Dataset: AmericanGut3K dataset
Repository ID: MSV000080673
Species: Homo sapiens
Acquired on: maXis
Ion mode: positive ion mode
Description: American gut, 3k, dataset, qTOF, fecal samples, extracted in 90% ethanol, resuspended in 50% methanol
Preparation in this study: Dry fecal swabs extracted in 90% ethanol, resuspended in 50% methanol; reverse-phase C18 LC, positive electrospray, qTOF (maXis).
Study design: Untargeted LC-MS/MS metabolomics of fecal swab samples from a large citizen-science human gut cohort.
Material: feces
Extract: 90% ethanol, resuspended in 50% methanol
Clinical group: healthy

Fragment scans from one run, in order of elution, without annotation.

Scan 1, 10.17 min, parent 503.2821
{"peak_list": [[503.2765, 100], [457.2756, 14], [501.2920, 9], [501.3563, 9], [459.2823, 5], [426.2882, 5], [437.2373, 4], [195.0077, 4], [151.0771, 4], [437.1803, 3]]}

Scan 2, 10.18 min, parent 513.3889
{"peak_list": [[513.3848, 100], [510.4139, 25], [283.2620, 21], [133.0185, 14], [511.3879, 14], [134.0289, 14], [510.3559, 14], [494.9594, 12], [425.3291, 12], [268.7254, 10], [239.1449, 9], [327.1947, 9], [495.3803, 8], [283.1735, 8], [151.0269, 7], [310.1501, 7], [317.1290, 7], [508.4331, 7], [511.3511, 7], [411.2501, 7], [315.2813, 6], [453.3773, 6]]}

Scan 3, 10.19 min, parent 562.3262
{"peak_list": [[559.3787, 100], [560.3846, 46], [562.3284, 39], [515.3212, 22], [559.5152, 18], [560.5182, 18], [559.3041, 18], [263.2579, 11], [282.2781, 10], [508.9838, 9], [546.5172, 9], [559.7174, 8], [233.9491, 8], [89.0571, 7], [281.3026, 7], [485.3719, 7], [165.0910, 7], [517.1320, 7], [199.1465, 6], [250.2466, 6], [275.1091, 6], [461.7499, 6]]}

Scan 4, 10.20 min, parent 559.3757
{"peak_list": [[559.3792, 100], [557.3625, 23], [515.3196, 21], [353.8526, 19], [250.1349, 14], [81.0712, 13], [87.0460, 13], [458.2929, 12], [125.0198, 12], [88.0456, 11], [556.3508, 11], [411.2883, 11], [470.3142, 11], [514.9497, 11], [203.1222, 10], [516.3257, 10], [280.2581, 9], [497.4550, 8], [513.3615, 8], [415.6522, 7], [545.2905, 6], [556.5225, 6]]}

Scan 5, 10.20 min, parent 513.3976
{"peak_list": [[513.3918, 100], [467.3659, 29], [510.3886, 25], [327.1963, 25], [511.4036, 23], [253.1285, 22], [87.0434, 21], [159.1179, 19], [494.4921, 18], [511.3229, 18], [277.0551, 17], [449.1429, 16], [469.3035, 15], [276.0280, 13], [272.2409, 12]]}

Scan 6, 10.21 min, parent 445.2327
{"peak_list": [[445.2384, 100], [443.3006, 16], [400.2377, 13], [399.2289, 8], [176.1341, 6], [442.2234, 6], [341.1964, 5], [192.0715, 5], [218.2115, 5], [165.0927, 4], [137.1223, 4], [339.2358, 4], [402.9637, 4], [187.0365, 4], [428.3597, 4], [375.9991, 3], [428.9661, 3], [430.4231, 3]]}

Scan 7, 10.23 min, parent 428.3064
{"peak_list": [[428.3045, 100], [243.1194, 26], [89.0606, 24], [149.0933, 22], [297.0889, 20], [407.1688, 17], [354.3399, 17], [425.8997, 16]]}

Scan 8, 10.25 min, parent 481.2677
{"peak_list": [[479.3271, 100], [220.1402, 21], [261.2505, 19], [443.0062, 15], [479.2519, 15], [279.1116, 12], [419.2177, 12], [478.4444, 11], [478.3958, 11], [477.5204, 10]]}

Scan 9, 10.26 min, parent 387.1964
{"peak_list": [[387.1977, 100], [385.2577, 20], [341.1868, 18], [385.2133, 9], [95.0841, 7], [359.2064, 5]]}

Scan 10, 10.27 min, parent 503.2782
{"peak_list": [[503.2849, 100], [501.3161, 13], [457.2858, 8], [459.9474, 6], [425.2259, 6], [399.2418, 4], [435.8389, 4], [416.2275, 4], [476.2967, 4], [102.1212, 4], [255.2328, 4], [400.2310, 4], [417.2273, 3], [445.3174, 3]]}

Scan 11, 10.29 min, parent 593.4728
{"peak_list": [[593.4750, 100], [345.2222, 3], [498.4878, 3], [590.5463, 3], [328.3270, 3], [463.8105, 3], [578.5746, 3], [304.1377, 3], [590.3514, 3], [584.0993, 2], [591.3682, 2], [591.5886, 2], [479.3201, 2], [591.4748, 2], [552.3555, 2], [262.2503, 2], [402.4822, 2], [591.9102, 2], [247.2379, 2], [281.2942, 2], [310.3074, 2], [133.0852, 2]]}

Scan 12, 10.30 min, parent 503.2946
{"peak_list": [[457.2858, 100], [501.2808, 37], [437.1875, 33], [501.2356, 33], [501.3286, 33], [411.3933, 31], [500.4646, 24]]}

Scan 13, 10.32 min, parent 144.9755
{"peak_list": [[121.9647, 100], [131.9598, 25], [103.9594, 5], [117.9772, 4]]}

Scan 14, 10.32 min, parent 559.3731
{"peak_list": [[557.3749, 100], [556.3661, 94], [87.0420, 37], [556.4559, 33], [257.2673, 32], [203.1194, 31], [513.3892, 31], [515.4411, 27], [261.1683, 26], [556.5574, 25], [177.1154, 24], [552.8561, 23], [349.1230, 22], [421.2086, 22], [312.3028, 21], [473.2669, 21], [133.0854, 20], [516.3196, 20], [515.3214, 18], [551.8362, 16]]}

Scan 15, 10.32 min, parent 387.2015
{"peak_list": [[387.1981, 100], [385.2711, 23], [342.1970, 11], [341.1963, 10], [295.1964, 9], [368.1990, 8], [157.0914, 6], [89.0556, 6], [95.0801, 4]]}

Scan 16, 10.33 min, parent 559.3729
{"peak_list": [[559.3768, 100], [87.0410, 14], [515.3212, 8], [556.3713, 7], [557.3719, 7], [203.1340, 5], [514.3271, 5], [233.1721, 5], [541.3401, 5], [438.2306, 4], [516.4340, 4], [283.2680, 4], [457.2776, 4], [475.4034, 4], [477.0977, 4], [556.5932, 4], [445.2532, 3]]}

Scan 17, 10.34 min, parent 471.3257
{"peak_list": [[471.3285, 100], [469.3255, 12], [185.1989, 8], [416.8976, 7], [133.0837, 6], [231.1738, 5], [427.3059, 5], [444.9954, 4], [253.1445, 4]]}

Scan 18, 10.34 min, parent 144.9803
{"peak_list": [[121.9659, 100], [131.9608, 43], [144.9796, 33], [123.9682, 5], [121.9433, 4]]}

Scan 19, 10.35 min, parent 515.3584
{"peak_list": [[515.3541, 100], [283.2622, 15], [512.5164, 12], [273.2432, 8], [513.3788, 7], [233.2400, 6], [513.2130, 6], [123.1189, 6], [495.8603, 5], [513.3450, 5], [119.0086, 5], [512.3906, 5], [247.0718, 4], [434.9530, 4], [327.1590, 4], [356.1644, 4], [373.1642, 4]]}

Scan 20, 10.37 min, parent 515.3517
{"peak_list": [[515.3464, 100], [512.5117, 19], [469.3090, 15], [513.3753, 14], [513.5161, 14], [331.2161, 10], [229.2135, 9], [490.8006, 9], [171.1479, 9], [121.0998, 8], [496.3907, 7], [513.4724, 7], [512.3553, 7], [469.3510, 6]]}

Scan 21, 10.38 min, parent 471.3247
{"peak_list": [[471.3292, 100], [165.0884, 7], [323.2496, 7], [469.3802, 7], [469.2474, 7], [469.3428, 6], [336.9627, 6], [353.2413, 6], [422.2344, 6], [394.1974, 5], [452.4458, 5], [469.5524, 5], [452.3591, 5], [468.4185, 5], [380.2613, 4], [454.0096, 4], [468.5428, 4]]}

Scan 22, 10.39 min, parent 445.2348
{"peak_list": [[445.2406, 100], [443.3440, 14], [328.6948, 7], [87.0420, 7], [399.2352, 7], [443.2902, 7], [437.7949, 6], [399.1991, 5], [400.2358, 4], [443.1102, 4], [109.1025, 4], [442.2617, 4], [399.1464, 3], [443.4074, 3]]}

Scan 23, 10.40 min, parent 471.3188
{"peak_list": [[469.2005, 100], [210.1186, 94], [423.3643, 68], [427.2537, 68], [343.7263, 64], [405.2063, 64], [99.0432, 60], [429.1966, 60], [205.2021, 58], [412.9672, 36], [312.1824, 34], [402.2566, 32]]}

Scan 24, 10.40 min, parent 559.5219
{"peak_list": [[559.5148, 100], [557.4107, 9], [556.3796, 7], [241.1030, 7], [203.1221, 6], [265.1815, 6], [557.5441, 5], [124.0879, 4], [512.1019, 4], [515.3549, 4], [149.1313, 4], [233.0416, 4], [282.2805, 4], [506.1775, 4], [515.3195, 4], [557.0590, 4], [131.8711, 4], [469.3129, 4], [516.8948, 4], [520.9798, 4], [513.3705, 3], [557.4651, 3]]}

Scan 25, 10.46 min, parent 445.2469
{"peak_list": [[443.3282, 100], [399.2314, 80], [443.2398, 43], [432.2889, 36], [328.2944, 30], [311.8831, 25], [341.1943, 22], [341.1366, 19], [400.2329, 18], [439.1606, 18], [441.3925, 18], [165.0863, 18], [307.2907, 17], [342.1990, 15], [346.1864, 15], [438.1138, 14]]}

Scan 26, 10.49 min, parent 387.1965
{"peak_list": [[387.1985, 100], [385.2548, 34], [341.1906, 15], [155.0429, 10], [385.2917, 8], [265.1350, 6], [287.1454, 6], [371.2231, 6], [236.9875, 6], [342.1915, 4], [385.4152, 4]]}
